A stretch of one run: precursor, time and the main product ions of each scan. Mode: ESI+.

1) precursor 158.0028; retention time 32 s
strong (>30%): 125.0025 106.9922 97.0080
medium (5-30%): 78.9976
weak (<5%): 158.0026

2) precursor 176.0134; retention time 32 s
strong (>30%): 158.0029 125.0027 106.9923 97.0081
medium (5-30%): 176.0135 78.9977
weak (<5%): 166.0293 148.0185 130.0080

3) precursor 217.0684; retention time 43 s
strong (>30%): 217.0685
weak (<5%): 199.1096 193.9965 193.8902 189.1288 189.0910 185.0422 181.0978 181.0614 175.1101 171.1166 157.0988 143.0854 139.0867 113.0715 111.0444 98.0608 84.0451 83.0499 82.9454 82.0658 80.9486

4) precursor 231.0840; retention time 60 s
strong (>30%): 231.0839
medium (5-30%): 213.1245 213.0665 156.0659 126.0552 114.0553 111.0444 83.0498
weak (<5%): 195.0767 185.1321 171.1159 167.0818 157.1012 153.0550 140.0710 139.0391 125.0600 110.0604 95.0497 84.0816 84.0450 81.0340

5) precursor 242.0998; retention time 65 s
strong (>30%): 242.0987
weak (<5%): 224.1636 224.1277 224.0910 210.0733 201.0724 197.1267 196.1326 182.1536 182.1170 182.0805 168.1013 164.1063 154.0856 150.0906 140.0699 128.0704 124.0755 110.0602 108.0807 98.0601 96.0445

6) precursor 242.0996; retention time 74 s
strong (>30%): 242.0988
medium (5-30%): 224.0905
weak (<5%): 224.1644 224.1284 224.1094 224.0539 210.1119 210.0744 197.1275 197.0919 196.1319 182.1180 182.0802 178.0856 168.1378 168.1013 164.1058 152.1071 150.0908 136.0754 128.0709 109.0651

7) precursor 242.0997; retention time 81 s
strong (>30%): 242.0991
medium (5-30%): 224.0914
weak (<5%): 224.1635 224.1277 210.0750 206.0796 197.1281 197.0931 196.1329 182.1168 182.0805 180.1018 168.1380 168.1011 164.0703 151.0751 150.0909 140.0701 136.0756 124.0756 98.0604 93.0702

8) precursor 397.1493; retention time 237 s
strong (>30%): 380.1342 379.1446 365.1340 362.1266 361.1305 351.1489 347.1208 333.1355 319.1247 315.1235 301.1093 287.1286 273.1129 269.1174 255.1013 245.1169 241.0856 231.1012 227.1065 215.1070 213.0916 185.0960

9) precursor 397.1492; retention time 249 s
strong (>30%): 380.1327 379.1433 365.1334 362.1252 361.1292 351.1478 347.1211 337.1365 333.1348 319.1223 315.1232 301.1082 287.1287 273.1126 255.1017 231.1002 229.1225 227.1065 215.1064 213.0918 185.0963 173.0963

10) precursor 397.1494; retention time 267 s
strong (>30%): 380.1310 379.1408 365.1324 362.1258 361.1273 333.1341 319.1208 315.1233 301.1080 287.1284 273.1131 259.0952 245.1168 231.1015 229.1221 227.1071 215.1066 213.0909 201.0912 199.1118 185.0964 157.1012

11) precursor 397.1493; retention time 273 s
strong (>30%): 397.1544 380.1324 379.1395 365.1333 362.1263 361.1288 351.1466 347.1173 333.1344 319.1198 315.1231 301.1081 287.1284 273.1130 259.0960 255.1014 245.1170 241.0860 231.1011 227.1071 213.0913 173.0964

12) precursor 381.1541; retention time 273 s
strong (>30%): 364.1394 363.1498 349.1391 345.1343 335.1520 331.1243 317.1398 303.1258 299.1282 285.1130 271.1330 257.1167 243.1009 229.1216 229.0856 215.1065 213.1274 211.1122 201.0908 199.1118 173.0965 157.1012

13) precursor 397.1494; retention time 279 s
strong (>30%): 397.1539 380.1325 379.1386 365.1333 361.1291 347.1167 337.1355 333.1360 319.1207 315.1235 301.1079 287.1288 273.1129 259.0953 255.1021 245.1167 231.1008 229.1221 227.1067 213.0915 185.0961 173.0959

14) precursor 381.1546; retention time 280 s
strong (>30%): 364.1393 363.1477 349.1393 346.1328 345.1348 335.1510 331.1248 321.1405 317.1397 303.1255 299.1287 285.1132 271.1335 257.1169 243.1004 229.1222 215.1065 211.1119 201.0909 187.1117 173.0964 171.1171

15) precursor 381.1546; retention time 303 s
strong (>30%): 364.1386 363.1439 349.1377 349.0950 345.1336 335.1511 331.1214 321.1375 317.1392 303.1247 299.1281 285.1130 271.1332 257.1168 243.1009 229.1216 215.1064 211.1119 201.0906 173.0961 171.1169 157.1014

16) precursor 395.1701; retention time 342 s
strong (>30%): 395.1750 378.1590 377.1603 363.1516 359.1496 345.1352 331.1542 317.1394 313.1437 299.1283 285.1125 271.1331 257.1174 253.1223 243.1379 243.1009 239.1073 229.1222 215.1068 201.0909 171.1170 157.1013

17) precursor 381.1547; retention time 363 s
strong (>30%): 381.1528 363.1821 363.1438 349.1352 345.1707 335.1492 331.1181 317.1391 303.1234 289.1091 285.1485 285.1127 275.1281 271.0978 257.1175 243.1015 229.1221 229.0862 215.1068 201.0910 173.0963 157.1012

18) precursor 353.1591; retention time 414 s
strong (>30%): 353.1575 335.1484 321.1335 307.1543 303.1229 293.1385 289.1438 275.1277 261.1122 257.1173 247.1329 243.1017 233.1171 229.1222 219.1010 215.1068 201.0912 187.1117 173.0963 159.1170 157.1013 145.1012

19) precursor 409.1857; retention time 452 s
strong (>30%): 391.1730 377.1606 359.1488 331.1539 317.1386 313.1435 299.1281 289.1434 285.1487 285.1127 271.1329 257.1164 253.1231 243.1384 243.1014 239.1077 231.1014 229.1227 225.1278 215.1067 201.0909 157.1011

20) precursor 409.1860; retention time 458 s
strong (>30%): 391.1715 377.1609 359.1487 331.1537 317.1387 313.1436 303.1592 299.1280 289.1437 285.1484 285.1123 271.1330 257.1171 253.1229 243.1381 243.1017 239.1073 229.1221 225.1278 211.1121 171.1168 157.1011

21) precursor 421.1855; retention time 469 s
strong (>30%): 421.1900 389.1602 371.1467 343.1543 329.1393 325.1806 325.1436 315.1595 311.1282 301.1444 297.1492 283.1334 269.1179 265.1230 255.1386 241.1221 237.1279 227.1074 225.1275
medium (5-30%): 343.1910 223.1131 107.0860

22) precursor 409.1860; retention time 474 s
strong (>30%): 377.1610 359.1481 331.1539 317.1387 313.1435 303.1591 299.1279 289.1435 285.1486 285.1125 271.1330 257.1173 253.1230 243.1381 243.1008 239.1073 229.1225 225.1277 215.1075 211.1125 201.0912 173.0963

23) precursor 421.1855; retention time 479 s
strong (>30%): 421.1897 389.1577 343.1539 329.1389 311.1278 301.1441 283.1331 269.1178 255.1389 241.1220
medium (5-30%): 403.1663 357.1324 325.1436 315.1592 297.1484 227.1070 223.1137 213.1266 213.0914 159.0802 135.0805 107.0860

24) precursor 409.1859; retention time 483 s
strong (>30%): 377.1602 359.1478 331.1542 317.1389 313.1435 303.1594 299.1278 289.1439 285.1483 285.1125 271.1332 257.1174 253.1223 243.1383 239.1076 229.1221 215.1069 211.1118 201.0912 187.1120 173.0961 145.1015

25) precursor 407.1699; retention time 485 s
strong (>30%): 389.2006 375.1922 375.1434 357.1721 329.1755 329.1382 315.1602 315.1236 311.1647 301.1440 297.1482 287.1287 283.1700 283.1332 269.1541 269.1180 255.1381 255.1024 241.1225 227.1072 223.1128 171.1171

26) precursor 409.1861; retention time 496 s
strong (>30%): 377.1597 359.1482 331.1538 317.1388 313.1438 299.1278 289.1438 285.1488 271.1332 257.1173 253.1231 243.1376 243.1019 239.1073 229.1229 225.1276 215.1070 211.1122 187.1120 171.1171 157.1013 95.0497

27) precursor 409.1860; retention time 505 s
strong (>30%): 409.1920 377.1596 359.1483 349.1642 331.1539 317.1382 303.1594 299.1278 289.1441 285.1487 285.1125 271.1332 257.1177 253.1227 243.1381 243.1017 239.1074 229.1228 215.1068 211.1115 157.1012 119.0856

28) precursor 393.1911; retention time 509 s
strong (>30%): 393.1958 375.1801 361.1647 343.1543 333.1700 315.1592 301.1437 297.1487 283.1331 273.1485 269.1512 269.1169 255.1382 241.1222 227.1422 227.1071 213.1278 213.0917 199.1122 187.1116 171.1167 157.1010

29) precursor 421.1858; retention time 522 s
strong (>30%): 421.1832 389.1591 343.1545 329.1390 311.1283 301.1442 297.1486 283.1332 269.1182 255.1381 241.1226
medium (5-30%): 403.2178 325.1805 315.1597 287.1281 265.1236 227.1068 223.1124 195.1169 157.1010 133.1010 119.0857

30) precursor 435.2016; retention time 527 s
strong (>30%): 403.1765 385.1614 357.1704 343.1547 339.1595 325.1439 297.1486 283.1336 269.1530 269.1179 265.1233 255.1391 241.1238 237.1284 227.1069 215.1082 209.1336 177.0907 159.0805 157.1016 119.0857 109.0653

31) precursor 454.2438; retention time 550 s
strong (>30%): 437.2261 419.2087 405.1980 405.1519 387.1806 377.1559 373.1642 359.1856 355.1538 345.1701 345.1327 327.1597 313.1435 309.1490 299.1645 299.1281 285.1486 281.1537 271.1334 225.1282 184.0735 104.1076

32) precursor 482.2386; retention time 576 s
strong (>30%): 482.2433 433.1785 405.1888 401.1538 373.1639 355.1897 355.1533 313.1437
medium (5-30%): 447.2376 415.2218 415.1658 387.2221 387.1750 383.1886 309.1490 295.1331 267.1385 229.1231 187.1122 157.1006 133.1014 119.0860

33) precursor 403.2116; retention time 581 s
strong (>30%): 403.2177 385.2019 371.1865 353.1749 343.1881 343.1573 325.1796 311.1644 283.1693 283.1335 265.1594 265.1245 251.1435 237.1284 171.1168 157.1016 145.1013 121.1014 119.0856 107.0858 95.0860 81.0705

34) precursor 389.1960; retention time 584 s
strong (>30%): 389.1942 357.1689 339.1586 329.1748 325.1436 311.1640 297.1487 283.1692 279.1383 269.1536 255.1381 255.1028 251.1434 237.1275 197.1327 171.1165 157.1013 119.0858 107.0859 90.0555
medium (5-30%): 315.1588 121.1017

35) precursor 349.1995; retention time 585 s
strong (>30%): 349.1992
medium (5-30%): 331.1906 317.1750 299.1645 289.1802 289.1440 271.1695 257.1539 257.1177 243.1376 229.1582 229.1227 215.1069 211.1480 211.1115 201.1273 187.1115 169.1009 159.1170 145.1012 133.1013 119.0860

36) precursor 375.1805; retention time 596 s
strong (>30%): 375.1784 343.1915 343.1537 315.1961 315.1595 311.1280 301.1434 297.1851 297.1489 283.1701 283.1335 269.1540 265.1221 255.1377 241.1225 237.1277 227.1428 227.1069 223.1124 199.1121 195.1169 157.1013

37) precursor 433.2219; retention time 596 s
strong (>30%): 433.2268 401.1964 355.1902 341.1751 323.1640 295.1690 281.1536 171.1166 161.0962 145.1015 135.0806 133.1013 119.0856 107.0859
medium (5-30%): 383.1821 373.2032 241.1222 239.1430 235.1506 225.1272 199.1125 157.1006

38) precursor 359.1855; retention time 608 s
strong (>30%): 359.1841 341.2114 327.1964 327.1586 299.1643 285.1486 281.1540 267.1384 257.1532 239.1432 225.1276 197.1325 119.0857 105.0702
medium (5-30%): 253.1594 253.1221 231.1376 211.1486 211.1128 171.1169 169.1013 95.0861

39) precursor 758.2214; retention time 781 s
strong (>30%): 359.0286 299.0618 167.0555 91.0580
medium (5-30%): 503.1092 429.0888 415.0370 355.0700 344.9767 285.0079 283.0305 281.0504 239.0954 225.0426 221.0850 149.0449
weak (<5%): 455.2907 342.9975 341.0180 324.9848 295.1026 155.9183

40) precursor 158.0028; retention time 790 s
strong (>30%): 125.0027 106.9923 97.0081
medium (5-30%): 98.0969 78.9977
weak (<5%): 158.0028 148.0181 130.0082 111.9687

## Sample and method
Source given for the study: environmental samples
Instrument: Q Exactive
Preparation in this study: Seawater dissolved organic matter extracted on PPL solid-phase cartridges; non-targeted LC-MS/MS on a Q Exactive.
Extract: PPL solid-phase extraction
Material: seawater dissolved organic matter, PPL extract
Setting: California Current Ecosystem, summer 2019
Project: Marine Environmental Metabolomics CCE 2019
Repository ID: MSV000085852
